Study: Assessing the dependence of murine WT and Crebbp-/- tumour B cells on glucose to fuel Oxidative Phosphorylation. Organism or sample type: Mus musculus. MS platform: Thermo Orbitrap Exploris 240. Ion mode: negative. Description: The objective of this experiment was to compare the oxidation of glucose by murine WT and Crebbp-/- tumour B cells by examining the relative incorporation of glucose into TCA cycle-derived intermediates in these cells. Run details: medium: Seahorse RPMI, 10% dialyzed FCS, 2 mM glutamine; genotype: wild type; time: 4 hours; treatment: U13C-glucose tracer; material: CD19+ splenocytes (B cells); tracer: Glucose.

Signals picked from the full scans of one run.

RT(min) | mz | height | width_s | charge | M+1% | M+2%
1.30 | 383.297 | 9.3e4 | 17 | - | - | -
1.30 | 266.147 | 8.1e4 | 5 | - | - | -
1.30 | 447.064 | 7.9e4 | 7 | - | - | -
1.30 | 893.575 | 7.9e4 | 9 | - | - | -
1.32 | 199.170 | 5.4e5 | 10 | - | - | -
1.32 | 791.544 | 4.8e5 | 19 | - | - | -
1.32 | 271.228 | 3.0e5 | 12 | - | - | -
1.32 | 299.259 | 2.8e5 | 12 | - | - | -
1.32 | 613.541 | 2.6e5 | 9 | 1 | 35 | -
1.32 | 367.358 | 2.5e5 | 10 | - | - | -
1.32 | 816.539 | 2.5e5 | 12 | - | - | -
1.32 | 221.122 | 2.0e5 | 6 | - | - | -
1.32 | 840.540 | 1.9e5 | 16 | - | - | -
1.32 | 537.508 | 1.4e5 | 6 | - | - | -
1.32 | 719.534 | 1.4e5 | 15 | - | - | -
1.32 | 239.129 | 1.3e5 | 7 | - | - | -
1.32 | 281.143 | 1.3e5 | 7 | - | - | -
1.32 | 447.134 | 1.3e5 | 5 | - | - | -
1.32 | 277.184 | 1.2e5 | 8 | - | - | -
1.32 | 639.153 | 1.1e5 | 9 | - | - | -
1.32 | 878.591 | 1.1e5 | 16 | - | - | -
1.32 | 90.951 | 1.0e5 | 15 | - | - | -
1.32 | 314.078 | 9.1e4 | 7 | - | - | -
1.32 | 305.216 | 8.4e4 | 6 | - | - | -
1.32 | 646.614 | 8.2e4 | 6 | - | - | -
1.33 | 358.304 | 3.4e5 | 16 | - | - | -
1.33 | 795.557 | 3.1e5 | 18 | - | - | -
1.33 | 823.581 | 3.1e5 | 20 | 1 | 44 | -
1.33 | 270.252 | 3.1e5 | 16 | - | - | -
1.33 | 743.543 | 2.9e5 | 20 | - | - | -
1.33 | 698.513 | 2.7e5 | 9 | - | - | -
1.33 | 279.233 | 2.4e5 | 13 | - | - | -
1.33 | 136.991 | 2.1e5 | 24 | - | - | -
1.33 | 297.280 | 2.1e5 | 16 | - | - | -
1.33 | 804.576 | 1.8e5 | 19 | - | - | -
1.33 | 401.308 | 1.8e5 | 17 | - | - | -
1.33 | 258.241 | 1.7e5 | 13 | - | - | -
1.33 | 641.573 | 1.6e5 | 8 | - | - | -
1.33 | 384.312 | 1.6e5 | 11 | - | - | -
1.33 | 195.070 | 1.5e5 | 7 | - | - | -
